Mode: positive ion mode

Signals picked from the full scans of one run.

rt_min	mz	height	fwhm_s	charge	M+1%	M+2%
4.89	825.130	1.1e2	3	-	-	-
4.91	655.184	3.1e2	3	1	34	-
4.96	515.154	1.5e2	3	-	-	-
4.98	182.191	7.0e1	5	-	-	-
4.99	347.076	1.1e2	4	1	20	-
5.00	671.184	1.4e2	3	-	-	-
5.04	639.187	1.2e3	3	1	32	11
5.07	609.177	1.0e2	3	-	-	-
5.08	158.962	1.1e2	66	-	-	-
5.09	509.125	7.5e1	3	-	-	-
5.10	577.151	2.0e2	3	-	-	-
5.12	625.175	2.4e2	3	1	35	-
5.13	741.198	5.7e2	4	1	38	13
5.13	317.031	6.3e1	4	1	26	-
5.15	801.217	7.4e1	2	1	49	-
5.17	771.210	2.9e2	4	1	49	16
5.24	353.085	2.0e2	3	-	-	-
5.26	859.190	2.8e2	3	1	53	18
5.30	494.128	1.6e3	3	1	27	-
5.30	985.259	1.0e3	3	1	48	18
5.30	1038.171	1.3e2	3	1	87	-
5.30	592.051	7.5e1	3	-	-	-
5.30	588.081	7.0e1	4	1	45	-
5.31	492.124	1.2e2	4	-	-	-
5.31	331.078	1.0e2	3	1	18	-
5.31	829.181	5.9e1	5	1	34	-
5.33	463.121	3.5e2	3	1	26	-
5.35	393.187	7.7e1	3	1	24	-
5.37	130.967	6.2e1	53	-	-	-
5.51	831.230	2.1e2	2	-	-	-
5.52	493.129	4.2e2	4	1	24	7
5.53	719.217	3.8e2	4	1	40	-
5.53	493.134	3.6e2	5	1	27	8
5.53	745.197	8.1e1	3	-	-	-
5.54	719.214	3.7e2	3	1	40	-
5.54	689.203	3.3e2	3	1	39	-
5.55	759.209	6.9e1	4	1	49	29
5.65	659.194	6.3e1	4	-	-	-
5.66	719.215	6.0e1	4	1	29	-
5.68	801.223	2.0e2	4	1	41	16
5.72	689.205	3.7e2	3	1	38	14
5.78	411.034	1.6e2	4	-	-	-
5.81	579.131	7.2e1	4	-	-	-
5.83	557.162	1.6e2	4	-	-	-
5.84	113.964	7.1e1	65	-	-	-
5.94	130.967	6.5e1	42	-	-	-
5.95	1461.406	6.3e1	5	-	-	-
6.05	699.192	7.3e1	4	-	-	-
6.13	689.207	7.4e1	6	1	40	-
6.33	111.018	6.0e1	64	-	-	-
6.36	113.964	6.9e1	37	-	-	-
6.39	801.220	1.2e2	5	1	53	-
6.40	761.224	4.9e2	5	1	45	15
6.40	796.265	6.7e1	4	1	53	12
6.42	557.165	2.2e2	6	1	35	9
6.60	130.967	6.6e1	49	-	-	-
6.91	158.962	1.4e2	163	-	-	-
6.94	128.952	6.2e1	167	-	-	-
7.00	113.964	6.8e1	211	-	-	-
7.06	331.078	4.4e2	7	1	22	-
7.09	527.152	1.5e2	8	1	30	6
7.13	383.152	6.4e1	7	1	22	62
7.14	351.213	3.3e2	7	1	25	-
7.14	275.199	3.3e2	6	1	26	-
7.14	195.137	9.0e1	8	-	-	-
7.14	266.060	5.8e1	7	-	-	-
7.15	293.212	2.2e2	5	-	-	-
7.15	364.133	1.3e2	8	-	-	-
7.27	527.152	8.2e1	8	1	30	-
7.32	130.964	6.4e1	6	-	-	-
7.55	195.137	1.1e2	10	-	-	-
7.55	714.399	9.9e1	9	-	-	-
7.56	353.228	2.8e2	9	-	-	-
7.56	277.216	1.1e2	9	1	28	-
7.57	295.226	1.6e2	9	1	25	-
7.58	354.236	6.4e1	7	-	-	-
7.66	179.143	1.4e2	9	1	17	-
7.66	598.318	6.2e1	4	-	-	-
7.67	161.133	1.2e2	9	1	19	-
7.91	549.303	1.4e2	10	1	42	-
7.91	567.313	6.5e1	5	-	-	-
7.92	567.319	6.1e1	12	1	48	-
8.06	130.967	7.0e1	68	-	-	-
8.36	130.967	6.0e1	65	-	-	-
9.03	387.178	3.6e2	15	1	28	-
9.04	432.235	1.9e2	18	-	-	-
9.05	409.158	1.6e2	12	-	-	-
9.05	418.222	1.1e2	15	-	-	-
9.13	409.162	1.6e2	15	-	-	-
9.16	433.238	6.8e1	16	-	-	-
9.19	388.179	8.1e1	6	1	19	-
9.27	130.968	5.8e1	18	-	-	-
9.53	158.962	1.1e2	61	-	-	-
10.19	337.233	8.5e1	5	1	24	-
10.22	699.352	1.1e2	8	-	-	-
10.29	381.261	6.7e1	14	1	26	-
10.44	158.962	8.4e1	25	1	14	-
10.49	353.266	1.9e2	7	1	27	4
10.49	694.396	8.6e1	15	-	-	-
10.49	700.355	8.3e1	6	1	38	-
10.57	476.274	2.1e2	17	-	-	-
10.62	518.320	6.7e2	19	1	32	-
10.66	699.354	2.2e2	18	-	-	-
10.66	730.285	8.2e1	16	1	57	29
10.67	694.404	6.8e1	9	-	-	-
10.68	353.267	2.1e2	10	-	-	-
10.81	519.326	1.7e2	9	-	-	-
10.87	158.960	7.0e1	9	-	-	-
10.92	158.963	6.9e1	15	-	-	-
11.03	277.215	2.7e2	17	1	25	-
11.24	333.241	1.9e2	17	1	22	-
11.31	522.291	1.2e2	4	1	28	-
11.42	579.282	9.7e1	22	-	-	-
11.46	522.305	1.8e2	6	-	-	-
11.53	527.239	7.7e1	17	-	-	-
11.54	479.291	1.4e2	15	1	29	-
11.54	537.301	1.1e2	8	-	-	-
11.56	478.290	5.5e2	15	1	24	8
11.57	487.243	1.7e2	17	1	35	-
11.57	333.241	1.2e2	11	-	-	-
11.57	469.233	1.0e2	17	1	34	-
11.60	520.335	1.3e3	20	1	32	8
11.60	335.256	1.4e2	19	-	-	-
11.61	158.962	6.4e1	52	-	-	-
11.68	353.266	1.3e2	14	-	-	-
11.68	537.306	1.0e2	8	-	-	-
11.70	522.278	7.0e1	9	1	42	-
11.80	337.274	6.2e1	10	-	-	-
11.85	279.231	7.8e1	12	-	-	-
11.86	522.284	7.4e1	7	-	-	-
11.94	496.338	5.9e1	8	-	-	-
11.99	335.259	7.2e1	17	-	-	-
12.19	454.292	9.0e1	11	1	24	-
12.21	522.354	8.9e1	9	-	-	-
12.24	496.337	3.9e2	12	1	31	-
12.59	522.354	1.4e2	12	-	-	-
13.06	337.273	7.0e1	20	1	30	-
13.46	184.987	5.8e1	33	-	-	-
13.49	447.252	6.1e1	11	-	-	-
13.70	539.190	7.6e1	20	1	29	39
13.71	143.961	6.1e1	31	-	-	-
13.72	505.252	1.1e2	24	-	-	-
13.72	465.259	9.2e1	19	-	-	-
13.73	311.257	2.8e2	25	1	23	-
13.74	447.252	7.6e1	13	-	-	-
14.07	184.984	6.5e1	8	-	-	-
14.09	485.114	6.2e1	7	-	-	-
14.11	143.959	6.3e1	17	-	-	-
14.14	279.232	5.8e1	5	-	-	-
14.52	143.961	6.4e1	24	-	-	-
14.58	539.192	7.8e1	5	-	-	-
14.67	270.095	6.5e1	15	2	30	-
14.67	637.302	5.9e1	4	1	46	-
14.70	311.255	7.4e1	5	-	-	-
14.70	448.251	6.8e1	11	-	-	-
14.73	466.266	6.1e1	21	-	-	-
14.75	313.273	8.0e1	10	-	-	-
14.75	466.259	5.8e1	6	-	-	-
14.76	311.258	7.6e1	38	-	-	-
14.78	243.886	6.0e1	31	-	-	-
14.80	465.259	2.1e2	40	-	-	-
14.82	539.186	9.4e1	22	-	-	-
14.82	313.272	7.4e1	17	-	-	-
14.83	447.248	2.4e2	40	-	-	-
14.84	505.251	2.3e2	38	-	-	-
14.84	140.995	6.0e1	21	-	-	-
14.87	506.253	6.0e1	25	-	-	-
14.89	541.190	7.1e1	19	-	-	-
14.99	141.981	8.4e1	9	-	-	-
15.03	245.879	5.8e1	6	-	-	-
15.04	313.270	7.3e1	7	-	-	-
15.06	182.965	5.8e1	4	-	-	-
15.09	141.983	1.3e2	23	-	-	-
15.09	115.965	6.1e1	38	-	-	-
15.09	243.885	9.2e1	18	-	-	-
15.14	139.988	2.2e2	50	-	-	-
15.14	182.964	6.0e1	36	-	-	-
15.15	112.014	4.5e2	51	-	-	-
15.15	184.985	1.3e2	54	1	10	-
15.15	113.014	1.0e2	47	-	-	-
15.15	140.995	9.0e1	50	-	-	-
15.15	100.507	2.2e2	46	-	-	-
15.17	111.015	8.2e2	62	-	-	-
15.18	111.520	1.6e2	44	-	-	-
15.19	143.961	1.3e2	44	-	-	-
15.19	112.516	1.1e2	43	-	-	-
15.19	145.956	5.9e1	36	-	-	-
15.26	427.299	6.5e1	6	-	-	-
15.26	186.981	6.2e1	22	-	-	-
15.28	471.330	6.8e1	8	-	-	-
15.30	313.272	6.7e1	19	-	-	-
15.31	559.128	2.9e2	4	1	59	39
15.31	371.097	7.5e1	4	-	-	-
15.31	186.983	6.3e1	14	-	-	-
15.34	507.265	1.1e2	37	-	-	-
15.34	427.294	8.4e1	3	-	-	-
15.36	100.011	6.1e1	40	-	-	-
15.42	552.545	5.7e1	14	-	-	-
15.44	538.531	6.2e1	20	-	-	-
15.46	243.886	7.5e1	5	-	-	-
15.48	550.530	6.8e1	14	-	-	-
15.50	576.550	6.0e1	17	-	-	-
15.53	606.588	5.7e1	9	-	-	-
15.53	578.563	6.9e1	22	-	-	-
15.53	636.632	6.0e1	4	-	-	-
15.54	143.960	8.6e1	30	-	-	-
15.59	507.264	8.2e1	8	-	-	-
15.59	590.557	5.8e1	11	-	-	-
15.60	606.594	6.3e1	4	-	-	-
15.61	562.528	5.8e1	20	-	-	-
15.62	550.526	8.0e1	14	-	-	-
15.66	604.574	6.3e1	2	-	-	-
15.67	576.551	6.8e1	3	-	-	-
15.70	622.628	6.3e1	6	-	-	-
15.71	618.594	6.5e1	20	-	-	-
15.72	554.562	6.7e1	12	-	-	-
15.75	578.559	7.6e1	10	-	-	-
15.75	576.544	6.2e1	5	-	-	-
15.77	536.511	6.8e1	15	-	-	-
15.77	485.336	6.0e1	5	-	-	-
15.78	594.594	7.2e1	28	-	-	-
15.80	564.546	8.4e1	65	-	-	-
15.80	606.592	7.9e1	16	-	-	-
15.82	618.585	6.2e1	5	1	54	-
15.82	540.546	6.0e1	31	1	37	-
15.83	608.609	7.9e1	19	-	-	-
15.83	634.626	6.9e1	10	-	-	-
15.83	524.516	6.0e1	37	-	-	-
15.84	578.562	9.1e1	40	-	-	-
15.84	441.312	6.6e1	4	-	-	-
15.86	590.564	7.6e1	22	-	-	-
15.86	550.531	7.1e1	17	-	-	-
15.86	576.549	6.3e1	11	-	-	-
15.88	594.586	7.6e1	6	-	-	-
15.89	618.595	6.2e1	6	-	-	-
15.90	616.578	5.9e1	33	-	-	-
15.91	552.546	7.9e1	66	-	-	-
15.92	622.623	7.3e1	19	-	-	-
15.92	562.526	5.9e1	15	-	-	-
15.94	441.309	9.6e1	8	-	-	-
15.94	604.578	7.4e1	17	-	-	-
15.94	624.638	5.9e1	16	-	-	-
15.95	606.589	7.2e1	7	-	-	-
15.97	284.294	1.1e2	5	-	-	-
15.97	576.541	6.9e1	6	-	-	-
15.97	610.620	6.5e1	32	-	-	-
15.98	580.578	8.8e1	44	-	-	-
15.98	550.536	7.8e1	9	-	-	-
15.99	592.577	9.2e1	60	-	-	-
15.99	538.529	7.8e1	39	-	-	-
16.01	397.292	6.1e1	11	-	-	-
16.02	310.308	4.1e2	5	1	25	-
16.03	604.577	7.0e1	8	-	-	-
16.05	588.549	6.0e1	5	-	-	-
16.07	618.592	7.8e1	29	-	-	-
16.08	590.563	7.2e1	15	-	-	-
16.08	596.614	5.8e1	17	1	56	-
16.09	648.631	6.7e1	10	-	-	-
16.10	566.562	9.0e1	71	-	-	-
16.10	620.610	7.7e1	41	-	-	-
16.11	554.559	6.8e1	21	1	36	-
16.12	624.633	6.2e1	11	-	-	-
16.12	576.553	5.8e1	6	-	-	-
16.13	550.527	7.8e1	11	-	-	-
16.13	634.622	7.6e1	13	-	-	-
16.13	582.596	6.9e1	10	-	-	-
16.13	593.577	6.2e1	7	-	-	-
16.15	576.544	7.0e1	16	-	-	-
16.17	336.325	9.9e1	4	-	-	-
16.18	634.628	6.7e1	8	-	-	-
16.20	604.575	7.9e1	28	1	59	-
16.21	580.581	9.3e1	5	-	-	-
16.21	538.530	6.4e1	18	-	-	-
16.22	606.593	9.0e1	37	-	-	-
16.23	636.637	7.0e1	21	-	-	-
16.23	648.641	6.8e1	25	-	-	-
16.24	650.656	6.5e1	16	-	-	-
16.24	624.625	6.1e1	6	-	-	-
16.24	596.606	5.9e1	12	-	-	-
16.24	633.144	1.0e2	4	-	-	-
16.24	634.150	7.1e1	4	1	65	-
16.24	144.982	7.0e1	66	-	-	-
16.25	608.603	7.8e1	6	-	-	-
16.26	620.604	7.4e1	4	-	-	-
16.26	568.576	7.0e1	21	-	-	-
16.27	594.591	8.5e1	25	-	-	-
16.28	580.575	8.2e1	8	-	-	-
16.28	593.573	6.2e1	7	-	-	-
16.30	596.598	6.4e1	4	-	-	-
16.31	636.642	6.8e1	13	-	-	-
16.33	582.589	7.3e1	57	-	-	-
16.34	662.656	5.8e1	33	-	-	-
16.35	564.547	8.0e1	26	-	-	-
16.35	622.620	7.1e1	35	-	-	-
16.41	610.182	1.3e2	10	-	-	-
16.41	590.560	7.2e1	27	-	-	-
16.41	634.619	7.0e1	8	-	-	-
16.41	618.587	6.3e1	5	-	-	-
16.41	144.985	6.6e1	15	-	-	-
16.41	636.632	6.6e1	14	-	-	-
16.41	576.553	6.5e1	3	-	-	-
16.41	612.186	5.9e1	7	1	52	-
16.43	620.604	7.0e1	10	-	-	-
16.43	596.609	5.9e1	10	-	-	-
16.44	611.183	7.4e1	9	-	-	-
16.44	596.601	6.2e1	15	-	-	-
16.47	594.592	7.7e1	21	-	-	-
16.57	578.564	7.5e1	7	-	-	-
16.57	568.570	6.3e1	5	-	-	-
16.59	144.983	6.6e1	18	-	-	-
16.60	101.070	1.4e2	78	-	-	-
16.61	648.635	6.1e1	21	-	-	-
16.62	580.578	7.3e1	14	1	61	-
16.65	413.259	1.2e3	3	-	-	-
16.65	391.281	4.1e2	4	1	31	-
16.65	414.268	3.9e2	4	1	24	-
16.65	803.540	3.0e2	4	1	52	-
16.65	149.022	1.3e2	3	-	-	-
16.68	393.294	3.0e2	4	1	28	-
16.72	578.559	7.3e1	21	-	-	-
16.73	414.270	8.8e1	4	-	-	-
16.73	594.595	7.8e1	11	-	-	-
16.74	265.962	6.1e1	6	-	-	-
16.74	662.650	6.1e1	21	-	-	-
16.75	620.611	7.6e1	20	-	-	-
16.75	634.619	7.6e1	28	-	-	-
16.75	622.614	7.1e1	7	-	-	-
16.76	226.953	6.5e1	18	-	-	-
16.76	596.606	5.8e1	10	-	-	-
16.77	592.579	8.1e1	9	-	-	-
16.78	566.567	6.5e1	6	-	-	-
16.79	536.163	2.4e2	5	-	-	-
16.79	541.119	1.5e2	5	1	55	34
16.79	537.164	1.5e2	6	-	-	-
16.79	604.580	6.2e1	8	-	-	-
16.80	538.162	1.0e2	6	1	37	27
16.80	568.575	6.3e1	28	-	-	-
16.81	582.597	6.8e1	6	-	-	-
16.84	620.602	6.9e1	7	-	-	-
16.86	596.604	6.5e1	5	-	-	-
16.87	622.624	8.2e1	15	-	-	-
16.87	265.961	6.3e1	3	-	-	-
16.88	620.612	7.8e1	5	1	64	-
16.89	604.574	6.4e1	7	-	-	-
16.89	662.653	5.9e1	6	-	-	-
16.89	427.288	5.7e1	10	-	-	-
16.90	582.588	6.4e1	5	1	43	-
16.94	592.571	8.5e1	9	-	-	-
16.95	624.633	6.6e1	5	-	-	-
16.96	552.541	5.9e1	14	-	-	-
16.99	339.335	1.6e3	4	-	-	-
16.99	340.354	3.0e2	3	-	-	-
16.99	675.671	3.0e2	3	1	64	19
16.99	321.313	2.5e2	4	1	28	-
16.99	338.874	1.4e2	3	-	-	-
16.99	228.195	1.0e2	4	-	-	-
16.99	360.326	8.0e1	4	-	-	-
16.99	338.781	6.5e1	3	-	-	-
17.00	250.175	3.9e2	4	1	16	-
17.01	312.324	1.1e2	3	-	-	-
17.02	578.554	6.9e1	5	-	-	-
17.06	265.960	7.8e1	4	-	-	-
17.06	576.539	6.0e1	6	-	-	-
17.07	632.602	7.4e1	3	-	-	-
17.07	595.586	6.0e1	7	-	-	-
17.07	593.568	6.0e1	7	-	-	-
17.09	441.294	3.2e2	15	1	35	-
17.09	419.312	1.6e2	10	1	37	-
17.09	708.508	1.2e2	6	-	-	-
17.09	568.570	8.9e1	9	-	-	-
17.10	419.315	1.7e2	5	1	35	-
17.10	592.575	1.0e2	12	-	-	-
17.10	552.548	7.2e1	2	-	-	-
17.10	672.643	6.0e1	9	-	-	-
17.11	764.529	1.9e2	5	1	43	17
17.11	763.515	1.1e2	6	-	-	-
17.11	564.541	9.4e1	15	-	-	-
17.11	663.450	9.4e1	6	-	-	-
17.11	652.657	6.7e1	10	-	-	-
17.11	621.608	6.3e1	28	-	-	-
17.11	694.495	6.2e1	5	-	-	-
17.11	538.529	5.9e1	23	-	-	-
17.12	750.518	2.8e2	6	1	53	13
17.12	685.434	2.5e2	5	1	47	-
17.12	144.983	6.6e1	24	-	-	-
17.12	638.645	8.0e1	10	-	-	-
17.12	662.655	7.1e1	7	-	-	-
17.12	579.559	6.2e1	12	-	-	-
17.12	658.622	6.2e1	7	-	-	-
17.14	606.590	1.1e2	64	-	-	-
17.14	622.615	1.0e2	9	-	-	-
17.14	604.574	9.0e1	14	-	-	-
17.14	690.682	6.3e1	6	-	-	-
17.15	634.619	9.4e1	17	-	-	-
17.16	630.587	7.8e1	18	-	-	-
17.16	602.555	7.6e1	23	-	-	-
17.16	676.664	7.4e1	10	-	-	-
17.17	552.542	8.2e1	8	-	-	-
17.17	568.578	6.9e1	5	1	56	-
17.17	619.590	6.5e1	28	-	-	-
